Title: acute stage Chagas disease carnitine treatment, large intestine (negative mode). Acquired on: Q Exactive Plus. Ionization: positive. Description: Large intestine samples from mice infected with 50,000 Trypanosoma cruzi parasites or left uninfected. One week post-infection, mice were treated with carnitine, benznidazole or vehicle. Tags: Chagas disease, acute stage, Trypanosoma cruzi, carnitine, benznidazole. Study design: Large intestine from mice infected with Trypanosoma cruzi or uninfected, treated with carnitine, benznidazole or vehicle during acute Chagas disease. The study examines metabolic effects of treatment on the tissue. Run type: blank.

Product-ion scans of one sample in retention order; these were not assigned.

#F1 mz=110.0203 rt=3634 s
87.004 / 100 | 77.999 / 53 | 69.045 / 7 | 96.010 / 6 | 72.937 / 5 | 110.020 / 4

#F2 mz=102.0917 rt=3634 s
56.965 / 100 | 79.018 / 42 | 70.013 / 40 | 61.008 / 7 | 88.023 / 6 | 102.091 / 5

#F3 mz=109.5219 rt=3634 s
87.004 / 100 | 77.999 / 52 | 69.045 / 9 | 72.938 / 4

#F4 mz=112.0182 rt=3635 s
89.002 / 100 | 98.007 / 22 | 95.024 / 22 | 79.997 / 11 | 69.045 / 8 | 88.005 / 7 | 112.018 / 6 | 70.066 / 4

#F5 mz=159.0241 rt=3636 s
117.960 / 100 | 97.992 / 57 | 76.933 / 53 | 58.961 / 43 | 90.977 / 39 | 116.002 / 37 | 134.013 / 14 | 94.944 / 14 | 136.008 / 13 | 56.965 / 12 | 117.998 / 11 | 139.018 / 10 | 135.970 / 9 | 76.928 / 9 | 115.047 / 6 | 106.041 / 5 | 72.081 / 4 | 118.967 / 4

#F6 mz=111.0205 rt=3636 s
88.005 / 100 | 97.010 / 23 | 78.999 / 12 | 56.965 / 8 | 79.018 / 5 | 60.045 / 4

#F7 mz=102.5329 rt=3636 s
56.965 / 100 | 79.018 / 42 | 70.013 / 36 | 88.023 / 8 | 61.008 / 8 | 59.061 / 8

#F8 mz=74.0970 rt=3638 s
74.097 / 100 | 56.050 / 43 | 57.034 / 15 | 57.045 / 4

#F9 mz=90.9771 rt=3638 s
73.085 / 100 | 70.082 / 60

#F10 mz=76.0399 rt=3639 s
58.066 / 100 | 76.040 / 89 | 59.037 / 87 | 58.029 / 13

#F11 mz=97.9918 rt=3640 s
56.965 / 100 | 70.065 / 5

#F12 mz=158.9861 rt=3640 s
117.960 / 100 | 97.992 / 56 | 76.933 / 51 | 90.977 / 44 | 58.961 / 41 | 116.002 / 36 | 134.012 / 16 | 136.008 / 15 | 135.970 / 15 | 115.047 / 14 | 56.965 / 13 | 117.997 / 12 | 76.928 / 12 | 158.986 / 12 | 94.944 / 11 | 139.018 / 9 | 106.042 / 6 | 157.028 / 5 | 64.978 / 4
